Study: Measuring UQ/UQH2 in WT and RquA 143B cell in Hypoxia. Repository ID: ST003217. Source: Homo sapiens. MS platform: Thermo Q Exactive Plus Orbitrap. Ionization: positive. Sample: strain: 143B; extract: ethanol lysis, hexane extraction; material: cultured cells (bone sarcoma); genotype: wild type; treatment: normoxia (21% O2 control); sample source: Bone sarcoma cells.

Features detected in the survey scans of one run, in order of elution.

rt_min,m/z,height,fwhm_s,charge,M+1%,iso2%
4.27,824.647,4.3e4,2,-,-,-
4.28,683.524,1.1e5,1,1,46,-
4.28,656.501,1.0e5,2,-,-,-
4.28,681.502,1.0e5,3,-,-,-
4.28,769.596,9.6e4,4,-,-,-
4.28,816.627,9.2e4,2,-,-,-
4.28,764.616,8.5e4,2,-,-,-
4.28,755.547,8.4e4,2,-,-,-
4.28,730.583,8.2e4,3,1,42,-
4.28,655.488,8.0e4,2,-,-,-
4.28,750.581,6.3e4,4,-,-,-
4.28,679.474,6.1e4,2,-,-,-
4.28,824.557,5.9e4,10,-,-,-
4.28,724.552,5.1e4,1,-,-,-
4.28,976.649,4.7e4,1,1,90,-
4.28,615.369,1.4e5,4,1,41,-
4.28,657.504,1.1e5,2,1,52,-
4.28,791.613,9.5e4,1,-,-,-
4.28,678.580,8.9e4,2,-,-,-
4.28,652.546,8.0e4,2,1,40,-
4.28,617.510,7.8e4,2,1,38,59
4.28,611.520,7.5e4,1,-,-,-
4.28,848.654,7.4e4,2,-,-,-
4.28,676.560,7.0e4,2,-,-,-
4.28,627.631,6.2e4,1,-,-,-
4.28,839.642,5.6e4,3,-,-,-
4.28,743.577,4.9e4,2,-,-,-
4.28,701.567,4.3e4,3,-,-,-
4.28,865.667,4.3e4,3,-,-,-
4.28,740.540,1.3e5,2,-,-,-
4.28,641.512,6.5e4,2,-,-,-
4.28,635.523,4.5e4,2,-,-,-
4.28,632.489,1.3e5,8,-,-,-
4.28,988.647,5.8e4,1,1,67,-
4.28,659.528,4.5e4,1,-,-,-
4.29,631.512,1.6e5,1,-,-,-
4.29,690.529,1.8e5,7,-,-,-
4.29,661.506,1.6e5,7,2,70,-
4.29,826.590,6.6e4,1,-,-,-
4.29,741.552,4.6e4,2,-,-,-
4.29,670.464,1.3e5,1,1,51,-
4.30,990.666,1.9e5,2,1,62,29
4.30,682.451,1.8e5,1,-,-,-
4.30,691.028,1.2e5,7,-,-,-
4.30,682.456,1.9e5,2,-,-,-
4.30,710.489,7.5e4,1,-,-,-
4.30,698.449,8.4e4,2,-,-,-
4.30,681.411,6.9e4,1,-,-,-
4.30,720.049,1.3e5,6,-,-,-
4.30,756.639,7.4e4,2,1,43,-
4.31,829.558,9.7e4,2,-,-,-
4.31,764.627,6.9e4,1,-,-,-
4.31,783.576,1.6e5,2,-,-,-
4.31,954.725,1.4e5,6,1,62,30
4.31,788.886,1.4e5,8,-,-,-
4.31,740.554,9.1e4,2,-,-,-
4.31,627.623,8.0e4,1,-,-,-
4.31,629.548,8.0e4,3,-,-,-
4.31,644.632,6.9e4,6,-,-,-
4.31,781.528,6.1e4,1,-,-,-
4.31,767.564,6.6e4,3,-,-,-
4.32,778.586,1.4e5,2,-,-,-
4.32,602.522,5.3e4,2,-,-,-
4.32,969.651,7.6e4,2,1,47,-
4.32,946.721,6.0e4,7,1,70,-
4.32,791.552,5.9e4,1,-,-,-
4.32,659.514,5.4e4,2,-,-,-
4.32,996.720,4.9e4,6,-,-,-
4.32,717.423,4.7e4,2,-,-,-
4.32,816.623,4.4e4,2,-,-,-
4.32,619.523,4.3e4,3,1,31,-
4.32,846.622,1.5e5,2,1,50,-
4.32,811.592,1.4e5,6,-,-,-
4.32,792.568,1.2e5,4,1,57,-
4.32,815.630,1.1e5,2,-,-,-
4.32,943.625,1.1e5,2,1,42,-
4.32,789.891,8.2e4,9,-,-,-
4.32,713.471,5.1e4,1,-,-,-
4.32,624.602,5.1e4,3,-,-,-
4.32,605.475,1.6e5,1,1,35,-
4.33,600.519,1.3e5,1,-,-,-
4.33,625.510,9.7e4,2,-,-,-
4.33,665.513,4.8e4,1,-,-,-
4.33,834.634,1.8e5,1,1,74,-
4.33,839.603,1.7e5,1,1,57,20
4.33,828.698,1.3e5,2,1,50,-
4.33,601.522,1.3e5,2,-,-,-
4.33,626.529,1.1e5,1,-,-,-
4.33,631.498,9.7e4,2,-,-,-
4.33,655.571,5.6e4,1,-,-,-
4.33,626.614,1.4e5,1,1,41,-
4.33,749.069,1.3e5,4,-,-,-
4.33,602.603,1.1e5,8,1,27,-
4.33,850.680,8.9e4,3,1,59,22
4.33,724.504,1.6e5,2,-,-,-
4.33,701.424,1.5e5,2,1,39,-
4.33,725.534,1.3e5,1,-,-,-
4.33,629.616,1.3e5,6,-,-,-
4.33,627.536,8.9e4,2,-,-,-
4.33,685.553,5.5e4,3,-,-,-
4.34,664.627,1.0e5,3,1,47,-
4.34,666.641,8.4e4,3,1,45,-
4.34,627.419,6.7e4,2,1,36,-
4.34,604.450,5.2e4,2,-,-,-
4.34,799.550,4.3e4,5,-,-,-
4.34,686.614,4.6e4,3,-,-,-
4.34,777.591,1.8e5,5,2,60,-
4.35,624.591,4.9e4,2,-,-,-
4.35,802.640,1.1e5,2,-,-,-
4.35,807.110,1.0e5,3,1,23,-
4.35,636.603,6.4e4,2,1,53,-
4.35,798.524,1.1e5,1,-,-,-
4.35,640.645,8.2e4,21,-,-,-
4.35,741.529,5.7e4,2,-,-,-
4.35,617.621,5.5e4,9,-,-,-
4.35,757.554,5.3e4,3,-,-,-
4.35,803.658,4.9e4,1,-,-,-
4.35,622.545,4.9e4,3,-,-,-
4.35,612.166,4.8e4,2,1,47,45
4.35,626.626,1.3e5,1,-,-,-
4.35,798.545,8.3e4,4,-,-,-
4.36,778.587,9.6e4,2,-,-,-
4.36,836.128,6.7e4,2,-,-,-
4.36,711.432,4.8e4,1,-,-,-
4.36,603.526,9.9e4,2,-,-,-
4.36,635.524,6.0e4,2,-,-,-
4.36,821.559,9.6e4,1,-,-,-
4.37,834.603,1.1e5,3,-,-,-
4.37,792.592,7.4e4,2,-,-,-
4.37,839.613,6.6e4,2,1,50,-
4.37,832.591,6.3e4,1,-,-,-
4.37,813.616,9.4e4,4,-,-,-
4.37,791.636,5.5e4,2,-,-,-
4.37,831.568,7.2e4,1,-,-,-
4.38,831.589,7.1e4,2,-,-,-
4.38,705.579,1.0e5,2,-,-,-
4.38,823.657,6.1e4,4,-,-,-
4.39,784.574,1.9e5,4,-,-,-
4.39,841.616,1.2e5,2,1,62,24
4.39,619.624,5.5e4,8,-,-,-
4.39,848.660,4.7e4,3,-,-,-
4.39,659.546,5.3e4,1,1,44,-
4.39,728.527,5.0e4,1,-,-,-
4.39,865.151,5.5e4,4,1,27,-
4.39,865.666,5.0e4,7,-,-,-
4.39,836.130,4.7e4,1,-,-,-
4.40,627.420,1.6e5,3,-,-,-
4.40,626.616,1.6e5,5,-,-,-
4.40,627.628,8.0e4,6,-,-,-
4.40,795.595,6.8e4,1,-,-,-
4.40,644.615,6.2e4,4,-,-,-
4.41,647.422,1.7e5,2,1,48,-
4.41,609.584,8.9e4,8,-,-,-
4.41,642.654,5.5e4,1,1,46,-
4.42,649.397,1.4e5,2,1,46,-
4.42,694.456,8.7e4,1,1,62,-
4.42,677.422,6.8e4,1,-,-,-
4.43,639.631,4.4e4,12,-,-,-
4.43,855.743,1.3e5,2,1,63,29
4.43,654.560,1.2e5,1,-,-,-
4.43,655.569,1.1e5,3,-,-,-
4.43,662.617,8.3e4,3,-,-,-
4.43,629.552,7.8e4,0,-,-,-
4.43,841.629,4.3e4,1,-,-,-
4.43,653.548,9.1e4,1,-,-,-
4.43,883.776,7.6e4,1,1,65,-
4.43,739.843,1.2e5,2,-,-,-
4.43,607.565,1.2e5,2,-,-,-
4.43,684.595,9.4e4,1,-,-,-
4.43,635.524,9.1e4,2,-,-,-
4.43,846.642,7.3e4,1,-,-,-
4.43,623.427,6.3e4,1,-,-,-
4.44,789.897,7.5e4,2,-,-,-
4.44,632.522,6.9e4,1,-,-,-
4.44,619.532,5.0e4,1,-,-,-
4.44,661.540,1.9e5,1,-,-,-
4.44,739.293,1.3e5,1,-,-,-
4.44,799.653,1.0e5,2,-,-,-
4.44,765.296,7.5e4,1,-,-,-
4.44,659.517,1.9e5,2,-,-,-
4.44,832.335,1.5e5,4,-,-,-
4.44,840.648,7.9e4,2,-,-,-
4.44,676.498,6.2e4,1,-,-,-
4.44,664.565,1.5e5,1,-,-,-
4.44,685.563,8.5e4,1,-,-,-
4.44,609.325,6.6e4,1,-,-,-
4.44,955.698,6.0e4,1,-,-,-
4.44,832.924,1.3e5,1,-,-,-
4.44,832.989,1.3e5,1,-,-,-
4.44,788.876,9.8e4,2,-,-,-
4.44,810.995,8.0e4,3,-,-,-
4.44,874.784,7.7e4,2,-,-,-
4.44,619.521,4.7e4,1,-,-,-
4.44,726.554,9.2e4,4,-,-,-
4.44,738.521,8.5e4,1,-,-,-
4.44,852.646,8.4e4,1,-,-,-
4.44,731.561,7.3e4,1,-,-,-
4.44,607.257,5.7e4,3,-,-,-
4.45,846.631,1.3e5,1,1,50,-
4.45,901.614,6.8e4,1,-,-,-
4.45,638.477,4.5e4,1,-,-,-
4.45,860.706,1.3e5,1,-,-,-
4.45,969.704,7.5e4,2,-,-,-
4.45,606.541,7.1e4,1,-,-,-
4.45,678.516,8.3e4,2,-,-,-
4.45,672.594,7.9e4,2,1,46,-
4.45,845.658,1.8e5,3,-,-,-
4.45,606.611,1.5e5,2,-,-,-
4.45,738.509,1.5e5,3,-,-,-
4.45,751.556,1.3e5,5,-,-,-
4.45,637.482,1.2e5,2,-,-,-
4.45,832.404,1.2e5,1,-,-,-
4.45,616.405,8.6e4,2,1,61,-
4.45,998.726,5.9e4,1,-,-,-
4.46,798.642,1.7e5,1,-,-,-
4.46,982.729,7.4e4,2,-,-,-
4.46,955.712,6.7e4,2,-,-,-
4.46,676.508,6.6e4,1,1,62,-
4.46,658.648,5.5e4,3,-,-,-
4.46,740.714,5.0e4,1,-,-,-
4.46,647.628,4.8e4,1,-,-,-
4.46,679.473,1.8e5,1,-,-,-
4.46,799.557,1.7e5,1,-,-,-
4.46,725.563,1.7e5,3,-,-,-
4.46,895.714,1.6e5,2,-,-,-
4.46,879.727,1.6e5,4,-,-,-
4.46,626.598,1.5e5,1,-,-,-
4.46,889.694,1.3e5,2,-,-,-
4.46,616.622,1.2e5,1,-,-,-
4.46,674.529,1.0e5,0,-,-,-
4.46,615.494,9.6e4,2,1,49,-
4.46,701.414,9.2e4,1,-,-,-
4.46,656.629,8.5e4,3,1,58,-
4.46,603.438,8.1e4,2,-,-,-
4.46,871.705,7.7e4,1,-,-,-
4.46,874.655,7.5e4,1,-,-,-
4.46,627.614,7.0e4,1,-,-,-
4.46,640.631,6.7e4,3,-,-,-
4.46,724.556,1.8e5,2,-,-,-
4.46,606.553,1.4e5,1,-,-,-
4.46,902.615,7.0e4,1,-,-,-
4.46,958.743,5.5e4,1,-,-,-
4.46,668.606,1.4e5,1,-,-,-
4.46,729.551,1.2e5,3,-,-,-
4.46,954.718,9.3e4,4,-,-,-
4.47,890.688,9.3e4,2,-,-,-
4.47,714.517,7.8e4,4,-,-,-
4.47,617.615,5.5e4,1,-,-,-
4.47,799.537,1.9e5,1,-,-,-
4.47,731.568,8.4e4,5,-,-,-
4.47,901.622,8.2e4,2,-,-,-
4.47,878.712,7.7e4,2,-,-,-
4.47,652.662,1.4e5,2,-,-,-
4.47,828.669,1.3e5,3,-,-,-
4.47,946.718,9.0e4,4,-,-,-
4.47,674.646,5.8e4,2,-,-,-
4.47,832.991,1.1e5,2,-,-,-
4.47,968.707,9.8e4,4,-,-,-
4.47,677.501,7.6e4,4,-,-,-
4.47,702.545,1.5e5,3,-,-,-
4.47,831.683,1.0e5,2,-,-,-
4.47,687.603,1.0e5,3,-,-,-
4.47,750.604,9.8e4,1,-,-,-
4.47,601.524,9.8e4,3,-,-,-
4.48,616.585,1.2e5,1,-,-,-
4.48,840.651,1.1e5,3,-,-,-
4.48,888.650,7.9e4,2,-,-,-
4.48,676.499,7.5e4,1,-,-,-
4.48,860.668,1.1e5,1,-,-,-
4.48,799.660,8.5e4,1,-,-,-
4.48,856.727,7.6e4,4,-,-,-
4.48,695.442,5.3e4,1,-,-,-
4.48,618.603,1.7e5,2,-,-,-
4.48,760.873,1.5e5,5,-,-,-
4.48,607.557,1.4e5,2,-,-,-
4.48,869.661,1.1e5,2,1,65,-
4.48,901.618,9.3e4,2,-,-,-
4.48,889.688,9.1e4,3,-,-,-
4.48,657.510,8.5e4,3,-,-,-
4.48,733.418,4.8e4,2,-,-,-
4.48,890.676,8.0e4,2,-,-,-
4.48,832.927,7.6e4,1,-,-,-
4.49,705.489,1.9e5,1,-,-,-
4.49,891.691,7.4e4,2,-,-,-
4.49,724.557,5.7e4,1,-,-,-
4.49,890.691,1.1e5,2,1,81,-
4.49,760.300,1.1e5,5,1,61,-
4.49,729.538,9.8e4,1,-,-,-
4.49,861.669,9.6e4,1,-,-,-
4.49,998.732,9.3e4,4,-,-,-
4.49,885.644,8.4e4,2,-,-,-
4.49,620.535,7.3e4,1,-,-,-
4.49,714.526,7.2e4,1,-,-,-
4.49,915.643,6.9e4,1,-,-,-
4.49,669.544,1.9e5,3,-,-,-
4.49,730.576,1.7e5,4,-,-,-
4.49,788.906,1.3e5,12,-,-,-
4.49,717.561,1.2e5,5,-,-,-
4.49,842.603,1.1e5,6,-,-,-
4.49,638.618,1.1e5,3,-,-,-
4.49,897.730,1.1e5,3,-,-,-
4.49,634.636,1.0e5,4,-,-,-
4.49,876.803,9.5e4,2,-,-,-
4.49,714.640,8.5e4,1,1,51,-
4.49,921.732,7.3e4,1,-,-,-
4.49,880.726,6.8e4,1,-,-,-
4.49,919.725,6.1e4,1,-,-,-
4.49,617.611,4.8e4,1,-,-,-
4.49,656.480,4.5e4,3,-,-,-
4.49,608.591,1.6e5,1,-,-,-
4.49,607.567,9.5e4,3,-,-,-
4.49,671.555,8.8e4,3,-,-,-
4.49,603.535,1.9e5,3,-,-,-
4.49,874.796,1.8e5,2,-,-,-
4.49,895.717,1.7e5,2,-,-,-
4.49,831.699,1.6e5,2,-,-,-
4.49,725.552,1.5e5,1,-,-,-
4.49,957.737,1.4e5,4,-,-,-
4.49,606.616,1.1e5,2,-,-,-
4.49,761.875,6.5e4,2,-,-,-
4.49,922.761,6.3e4,1,1,81,-
4.49,760.824,5.6e4,2,-,-,-
4.49,654.560,5.0e4,2,-,-,-
4.50,716.554,2.0e5,5,-,-,-
4.50,614.486,8.4e4,2,-,-,-
4.50,894.724,6.0e4,3,-,-,-
4.50,743.578,1.7e5,6,-,-,-
4.50,645.627,1.2e5,2,-,-,-
4.50,635.541,1.1e5,1,-,-,-
4.50,738.522,1.0e5,1,-,-,-
4.50,670.548,9.0e4,3,-,-,-
4.50,652.558,7.5e4,2,-,-,-
4.50,668.653,1.8e5,2,-,-,-
4.50,643.517,1.8e5,1,-,-,-
4.50,653.548,8.4e4,3,-,-,-
4.50,984.710,8.3e4,2,-,-,-
4.50,900.785,6.9e4,2,-,-,-
4.50,674.623,5.7e4,1,-,-,-
4.50,946.733,5.5e4,1,-,-,-
4.50,634.538,2.0e5,2,1,57,-
4.50,630.395,1.2e5,1,-,-,-
4.50,608.509,1.1e5,2,-,-,-
4.50,701.419,9.9e4,1,-,-,-
4.50,629.624,9.7e4,1,-,-,-
4.50,861.681,8.6e4,1,-,-,-
4.50,637.620,5.5e4,1,-,-,-
4.50,712.545,5.2e4,2,-,-,-
4.50,670.406,5.1e4,1,-,-,-
4.50,629.460,4.3e4,1,-,-,-
4.50,640.490,1.6e5,2,-,-,-
4.50,697.577,1.2e5,1,-,-,-
4.50,625.423,7.1e4,1,-,-,-
4.51,785.568,1.7e5,1,-,-,-
4.51,725.567,1.5e5,1,-,-,-
4.51,730.561,1.2e5,1,-,-,-
4.51,893.704,1.1e5,2,-,-,-
4.51,798.543,1.0e5,1,-,-,-
4.51,715.528,1.0e5,1,-,-,-
4.51,881.762,8.1e4,1,-,-,-
4.51,830.574,7.4e4,2,-,-,-
4.51,880.737,5.6e4,1,-,-,-
4.51,662.546,5.5e4,1,-,-,-
4.51,651.540,5.1e4,3,-,-,-
4.51,610.425,5.1e4,2,-,-,-
4.51,816.645,1.9e5,1,-,-,-
4.51,618.615,1.9e5,2,1,43,-
4.51,626.619,1.7e5,1,-,-,-
4.51,624.409,1.5e5,2,-,-,-
4.51,711.546,1.3e5,5,-,-,-
4.51,647.618,1.1e5,1,-,-,-
4.51,675.545,1.1e5,2,-,-,-
4.51,691.641,8.2e4,2,-,-,-
4.51,644.501,7.4e4,2,-,-,-
4.51,826.574,6.9e4,2,-,-,-
4.51,657.499,5.4e4,3,-,-,-
4.51,727.569,5.2e4,1,-,-,-
4.51,643.529,1.7e5,2,-,-,-
4.51,717.551,1.0e5,2,-,-,-
4.51,616.588,1.0e5,1,-,-,-
4.51,622.533,1.0e5,2,-,-,-
4.51,898.762,8.0e4,2,1,76,-
4.51,610.438,6.9e4,1,-,-,-
4.51,673.500,1.2e5,2,-,-,-
4.51,655.574,1.1e5,1,-,-,-
4.51,702.587,1.0e5,2,-,-,-
4.51,654.576,7.4e4,2,-,-,-
4.51,649.447,6.8e4,1,1,61,-
4.51,695.560,1.4e5,3,1,42,-
4.51,662.536,9.4e4,1,-,-,-
4.52,780.675,1.4e5,1,-,-,-
4.52,601.615,1.3e5,2,-,-,-
4.52,655.472,1.0e5,2,-,-,-
4.52,627.617,9.7e4,2,-,-,-
4.52,674.517,5.9e4,2,-,-,-
4.52,679.451,5.1e4,1,-,-,-
4.52,645.530,6.6e4,1,-,-,-
4.52,605.522,5.1e4,2,-,-,-
4.52,637.538,4.3e4,1,-,-,-
4.52,711.560,8.9e4,1,-,-,-
4.53,712.611,4.8e4,2,-,-,-
